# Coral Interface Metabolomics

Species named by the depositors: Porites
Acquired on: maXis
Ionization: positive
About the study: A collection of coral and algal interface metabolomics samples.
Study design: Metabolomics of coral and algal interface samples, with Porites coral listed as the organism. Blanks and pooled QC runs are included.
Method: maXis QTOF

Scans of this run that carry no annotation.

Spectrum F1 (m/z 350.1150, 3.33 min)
333.0285:93 289.2429:93 269.1080:80 254.0373:117 235.1476:88 204.8371:83 202.9863:80 202.8815:94 200.1161:75 194.1155:96 191.1000:75 191.0726:70 191.0094:71 188.9516:107 186.1258:68 174.0452:94 172.0681:99 171.0578:115 162.0280:275 161.0419:94 160.0336:999 155.0571:120 152.0763:73 146.0595:83 144.0530:71 143.0217:99 142.0215:91 121.9958:96 116.0212:101 115.0254:78 114.0265:918 106.0498:76 103.0373:73 98.9022:80 87.0104:101 85.9233:96

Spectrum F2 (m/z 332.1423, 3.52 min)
325.1526:107 314.1426:115 292.9940:85 269.1028:119 261.0717:107 261.0042:107 258.1058:79 257.1014:282 256.0913:236 251.9441:75 243.0471:105 241.0522:93 233.0792:133 231.0683:107 226.9320:66 224.1020:79 222.9369:75 213.1305:127 199.1273:157 198.0600:68 197.0652:95 193.8829:91 193.0699:157 192.8766:107 190.9571:87 183.0709:60 154.9284:72 154.0561:52 150.0506:147 149.0486:999 130.0557:105 127.0200:103 113.0616:129 112.0660:117 106.0263:137 105.0199:240

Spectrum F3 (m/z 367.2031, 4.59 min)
276.0792:141 267.9517:120 250.8096:113 247.1116:101 227.1898:165 214.1040:111 210.0683:97 208.0477:108 203.0459:130 199.1387:125 194.0769:151 191.9861:111 179.0666:94 174.0329:210 173.0299:999 172.0208:144 169.0358:134 166.1176:141 161.0528:120 159.9899:155 155.0671:158 155.0176:141 154.0143:346 142.0511:137 141.0411:146 129.0627:118 127.0214:160 125.0116:118 111.0686:146 109.0871:236 108.0472:111 107.0781:144 98.0126:151 79.0416:174 77.0253:148 47.0011:115

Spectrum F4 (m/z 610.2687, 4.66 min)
558.2305:95 557.2003:191 488.1348:87 478.2578:94 477.2664:104 472.1150:80 460.2545:102 437.3782:79 416.1328:94 398.3071:80 379.2903:102 355.1702:159 354.1765:334 353.1760:999 352.1677:83 351.1938:104 351.1606:261 340.7231:87 339.1763:90 330.0205:90 315.2428:93 309.2572:80 287.1976:94 274.9537:80 273.2193:87 255.2067:164 254.1921:81 253.1953:80 215.1697:97 173.1219:83 163.1331:81 161.1248:212 141.0622:76 135.1055:139 97.0484:79 95.0706:93

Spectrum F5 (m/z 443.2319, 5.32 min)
443.2312:999 441.1197:64 409.0629:64 407.0551:81 401.1609:58 400.2139:86 400.1701:56 399.1625:150 386.2247:54 382.7090:86 347.1601:77 343.8641:67 341.2335:60 312.9987:52 301.1278:82 295.1281:62 290.1260:111 283.8220:71 262.2390:94 249.0089:84 246.1188:90 234.8855:90 215.0358:75 210.9018:54 187.0735:82 173.0971:88 162.0305:69 158.0770:69 150.0507:103 149.0539:107 140.1383:139 127.0604:82 115.9891:75 114.0765:88 86.0837:96 53.9622:122

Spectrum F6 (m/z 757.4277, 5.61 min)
754.0530:78 696.8140:59 642.8971:60 614.7352:59 595.9405:68 534.8055:56 498.7058:62 490.6605:83 484.6541:68 477.8078:72 469.8073:56 469.1956:73 462.9259:59 443.4147:66 439.1972:101 438.1956:307 437.2537:68 437.1927:999 436.6956:76 436.0159:68 429.2433:68 429.1733:66 421.4988:60 416.2153:76 376.7975:57 351.2387:84 345.1295:65 343.2634:57 343.2308:70 253.1604:59 251.8621:90 236.0630:57 191.0506:68 181.0726:73 175.0537:60 158.9580:76

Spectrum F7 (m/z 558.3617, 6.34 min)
558.3635:999 491.2500:118 461.2386:103 413.2310:118 397.3205:151 395.0414:172 388.1927:168 380.3218:151 371.1823:93 369.1843:114 358.9632:84 357.0450:103 346.0168:112 337.2320:86 334.3034:90 319.2132:123 318.2398:93 305.0794:101 301.1177:144 299.1375:110 289.1384:129 283.0991:153 269.9503:138 259.0620:86 256.9705:101 255.9422:108 245.0660:138 242.2763:99 223.1451:149 204.0756:131 199.9701:101 174.0926:84 143.0742:103 141.0648:125 133.0913:170 87.0309:125

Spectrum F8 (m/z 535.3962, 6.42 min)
533.1661:40 497.1448:48 461.1402:52 420.1045:79 416.9934:52 393.2259:48 374.3272:103 365.1017:58 357.3228:66 356.3091:86 337.1041:46 326.7393:57 308.7649:55 305.0699:48 290.3496:43 281.1961:105 280.1906:104 279.1887:999 274.8255:63 271.1208:59 270.3031:42 269.2953:51 268.2917:57 256.1234:71 247.9498:42 241.1235:41 240.1428:42 218.1164:43 211.1069:67 201.0932:52 194.9725:79 193.2027:61 118.0516:48 109.0871:62 98.0480:61

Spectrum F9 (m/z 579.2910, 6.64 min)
303.1429:51 302.1416:214 301.1373:999 267.7043:43 245.0735:120 206.0823:40

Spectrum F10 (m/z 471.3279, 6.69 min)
471.3294:999 469.3116:41 468.2916:46 451.0866:42 450.4662:56 437.4738:64 436.2979:62 426.2090:55 389.1757:64 374.1780:51 367.1019:47 357.1345:41 337.1913:53 332.0858:57 320.3919:46 311.2355:39 306.9438:39 303.1559:59 301.2720:39 301.2104:66 301.1414:41 289.0635:53 282.9986:50 266.1647:42 253.1445:76 244.1422:63 222.9606:42 221.9644:49 204.0667:123 176.0545:65 167.0333:40 127.0737:47 116.0575:49 115.9890:52 112.0365:63 107.0738:67

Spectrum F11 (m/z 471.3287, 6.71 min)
471.3277:999 441.3619:63 437.1956:86 425.2783:69 419.1270:75 411.0957:77 397.0031:92 389.2034:100 371.1558:110 370.7715:63 342.2698:75 326.1501:81 319.0912:63 304.1433:63 302.1463:69 301.2416:70 301.1761:92 301.1451:116 299.2301:60 295.2101:63 255.1317:72 241.9884:64 241.0246:74 226.9112:61 223.0795:67 221.1124:83 193.9051:70 177.0399:106 170.1490:74 167.0232:83 164.9792:105 162.0229:66 156.9741:64 140.0559:88 139.1000:99 97.0152:85

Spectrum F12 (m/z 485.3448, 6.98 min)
485.3430:999 483.3419:76 459.9324:64 451.1036:74 427.3097:84 415.1197:88 405.1641:92 389.2111:56 373.1559:52 371.1558:121 368.0853:66 367.2201:60 360.1198:74 357.2360:78 337.1439:159 336.1883:100 325.0953:92 310.2964:76 267.1126:72 249.1468:80 222.8805:78 219.0479:111 215.0648:74 199.1161:76 179.0931:76 177.1033:84 132.9788:88 126.0517:121 123.0322:82 117.9348:48 98.0164:125

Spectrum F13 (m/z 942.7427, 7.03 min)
486.3469:55 485.3438:999 482.3342:59 464.3645:112 463.3611:404

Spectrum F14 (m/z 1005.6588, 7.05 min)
974.4391:66 966.3644:69 963.6721:70 933.5508:70 658.5094:70 610.3417:89 596.9113:89 548.0338:82 546.3087:89 545.3069:289 544.4054:81 544.3590:64 544.3066:113 544.1688:73 543.3041:428 542.0564:67 539.2877:86 539.0800:76 539.0154:88 537.2800:141 525.8787:66 512.9897:63 508.3243:76 507.3296:89 501.2971:72 487.3504:78 486.3448:440 485.4039:94 485.3451:999 485.2537:79 465.1396:72 426.6730:69 413.9177:72 366.2912:66 317.8672:79 211.0316:89

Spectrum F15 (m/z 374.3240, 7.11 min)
358.8346:86 358.3603:61 357.3074:83 356.3162:79 337.2097:92 307.1215:106 273.1767:94 272.0869:84 269.3004:213 268.2959:999 265.2380:97 258.2208:102 255.1284:104 253.1129:129 244.1609:71 240.2104:68 230.1717:63 230.1355:106 229.0391:86 218.0810:92 213.0521:94 212.2289:107 198.2111:81 197.1071:61 196.9453:83 189.0199:107 177.0028:66 164.9256:84 157.8445:102 156.1756:119 149.0393:63 118.0385:74 114.1168:124 112.1102:134 106.0355:81 91.0433:101

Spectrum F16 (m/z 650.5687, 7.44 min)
636.2311:80 534.1346:74 533.1198:68 527.6856:82 506.2888:88 485.3398:84 483.4033:95 481.1900:68 480.1788:74 454.8862:92 443.3394:71 443.0004:69 422.2296:71 401.2684:71 394.0183:84 388.1648:76 339.2754:105 338.3387:79 338.2703:248 338.1044:187 337.2676:999 337.1010:698 336.8197:74 336.2815:663 334.2376:68 328.7652:77 324.2608:72 320.9581:95 314.6890:101 297.2218:84 251.1559:146 234.1853:80 221.0650:101 211.1703:127 174.0058:84 107.9810:66

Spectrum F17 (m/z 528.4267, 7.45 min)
528.4276:229 514.2422:114 491.0600:91 471.2777:97 459.1357:91 435.0742:146 410.3141:130 407.2395:100 406.1411:102 388.0826:104 369.2763:93 353.7879:116 353.1899:106 345.8020:91 345.1776:132 321.2395:89 307.1913:85 286.3056:89 260.0032:171 256.8205:114 237.1464:242 236.1449:999 219.2186:136 216.8293:128 213.1015:140 209.0696:100 203.8993:130 198.8582:97 183.0925:120 182.0905:112 177.1563:108 151.9951:93 147.9976:112 147.1089:104 125.1227:128 119.0320:95

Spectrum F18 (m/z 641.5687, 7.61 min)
543.3252:41 518.4839:72 500.4846:64 420.8867:46 405.1561:48 389.2817:45 370.2968:47 369.2915:56 348.2237:51 341.2875:42 340.2879:271 339.2829:999 338.1034:44 337.2699:140 337.1732:47 337.1008:240 336.3013:49 336.2758:43 329.1906:55 329.1581:48 327.2782:45 326.2757:102 325.2669:488 325.1634:47 295.1861:46 245.2213:45 231.0653:49 222.8776:68 179.1010:46 166.0457:41 147.1089:56 134.0861:47 123.1116:51

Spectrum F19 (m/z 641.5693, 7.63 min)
603.4292:49 583.2413:50 548.2571:54 518.4909:49 515.3652:53 500.5051:51 498.3372:54 481.3250:51 465.3197:60 445.3296:53 387.1666:58 370.7330:54 369.2914:53 341.2935:137 341.1525:54 340.2906:160 339.3888:79 339.2851:999 337.2717:156 337.1051:55 334.2993:61 332.9849:55 326.2633:139 325.2677:357 324.1319:54 322.1451:48 311.1952:53 289.1481:61 280.2505:97 278.2732:66 254.7982:56 233.0215:49 211.0720:50 201.0508:50 157.1185:52 97.0915:58

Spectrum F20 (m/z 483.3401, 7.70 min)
483.3407:999 481.2814:87 481.2509:87 465.3283:140 463.2380:171 454.2206:98 423.3249:87 415.0508:164 384.2913:93 383.2866:338 375.2517:138 367.2505:84 357.2173:120 353.1991:153 352.8126:89 352.2863:87 339.2753:100 337.1220:142 323.0805:98 311.1865:133 301.0483:98 267.1646:84 249.1656:91 237.1056:95 227.0997:135 227.0668:129 226.0375:102 197.0848:100 193.0755:113 171.0083:140 164.9230:175 153.0240:107 151.1021:127 150.9994:91 147.1038:124 134.9785:98

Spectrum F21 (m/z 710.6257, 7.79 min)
653.0576:42 439.2469:48 408.1747:51 396.3423:71 395.4242:42 395.3271:216 394.3283:999 356.2210:42 351.2842:66 349.2097:46 343.1566:44 340.2878:58 339.2813:283 339.1837:51 338.1057:59 337.1549:48 337.1038:158 336.0663:47 310.7413:43 257.9143:50 219.0244:40 107.9520:41 97.0524:44

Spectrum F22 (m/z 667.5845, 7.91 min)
352.2874:343 351.2849:999 341.2880:42 340.2870:222 339.2849:855 337.1017:146

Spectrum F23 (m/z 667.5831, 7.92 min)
352.2889:161 351.2850:999 341.2912:44 340.2884:148 339.2839:642 337.1000:54

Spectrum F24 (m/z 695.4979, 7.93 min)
637.4200:58 618.2296:80 579.3402:82 474.9875:63 469.1741:68 425.2082:57 400.7588:75 386.1817:60 385.2720:63 376.3269:58 371.2921:56 369.2962:61 369.1984:63 368.2047:68 367.2011:118 365.1305:76 352.2841:140 351.2852:999 351.2226:69 328.7075:63 325.1957:61 323.0306:55 320.7907:67 307.1146:68 290.0582:55 238.0984:86 209.0868:72 208.0218:59 199.1246:55 198.9956:69 195.0917:61 173.0709:55 170.1697:57 168.0344:56 165.1222:56 63.9472:63

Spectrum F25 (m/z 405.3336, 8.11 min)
405.3317:242 388.3137:97 372.3425:115 309.3658:97 301.2137:77 291.0884:72 283.2597:105 280.0869:93 269.0168:113 255.0777:127 236.1608:93 235.1568:89 233.0763:103 215.1670:85 211.0895:91 202.1658:113 196.1093:109 193.1512:238 187.1469:83 181.1529:95 180.8934:91 180.1635:121 180.1438:97 179.1354:999 175.1695:75 159.1009:105 157.0962:127 154.0784:95 147.1041:115 145.0905:111 123.0712:199 109.0495:143 105.0531:113 105.0205:151 95.0726:147 61.0333:143

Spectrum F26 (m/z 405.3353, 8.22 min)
405.3318:272 387.3231:70 369.3110:71 368.2688:68 368.2263:67 367.2305:72 335.2534:67 329.2811:83 311.2990:90 264.1775:81 202.0275:68 190.1588:93 179.1438:87 176.1550:74 165.1224:113 153.8590:85 152.1066:312 151.1043:999 137.1259:91 137.0859:96 136.0803:72 135.0733:83 133.0913:117 123.0720:86 122.0749:113 121.0885:94 109.0884:158 109.0530:231 98.0992:87 95.0708:165 90.9296:76 86.9771:78 85.0850:65 85.0337:67 84.0757:75 62.9084:71

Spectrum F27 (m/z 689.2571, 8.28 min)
687.5785:98 602.2487:98 601.2410:179 599.2209:111 598.2092:124 560.3320:120 509.2421:117 488.9701:102 415.1646:109 365.3036:113 361.1621:109 361.0261:107 359.7807:143 358.1349:109 357.3228:141 356.3092:177 355.3067:521 355.2553:100 354.3947:120 354.3031:999 353.3002:540 337.1004:130 311.8885:98 309.2121:105 308.7648:111 287.8349:96 284.1706:98 234.1215:109 211.0433:109 207.9044:105 184.0677:120 168.0319:135 147.0053:102 139.0625:124 107.9563:152 80.9317:109

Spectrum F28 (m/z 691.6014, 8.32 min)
691.6011:999 686.0718:48 675.5275:84 610.1104:59 479.2815:53 449.1717:52 408.2828:50 379.8013:49 365.2974:137 365.1547:55 365.1292:111 363.0869:54 361.2701:49 360.7914:53 360.2788:66 360.1380:94 359.2035:52 359.1253:59 353.3577:53 353.3007:308 329.2336:54 324.7690:62 291.1491:61 261.1389:65 248.7981:53 240.1424:67 235.1047:58 219.0477:50 217.0341:77 200.9182:70 191.0614:48 190.9652:81 164.0204:59 151.0140:92 140.0628:70 95.0745:81

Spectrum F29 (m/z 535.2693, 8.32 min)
535.2689:999 533.4681:77 532.8806:93 516.2542:86 508.2765:164 507.8203:68 507.2785:277 506.2340:115 464.2865:68 452.2482:77 447.2169:81 435.2064:77 433.2106:69 387.1977:77 363.1779:129 362.0158:77 353.2970:71 295.1483:80 294.1280:64 283.1021:82 277.1433:99 275.1547:66 213.1071:87 208.1277:77 207.0707:80 206.8848:66 204.0510:64 203.0881:83 201.0422:69 181.1205:75 173.1100:80 164.9203:71 151.0629:73 137.0604:82 123.0696:71 82.9310:64

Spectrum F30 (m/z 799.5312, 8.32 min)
795.5554:41 617.1075:40 563.4740:41 519.2562:103 466.2953:71 355.3088:61 355.0824:40 354.3018:226 353.2998:999 254.8125:43 244.9753:44 233.9782:49 209.1298:45 191.0861:43 147.0051:49 60.0554:50
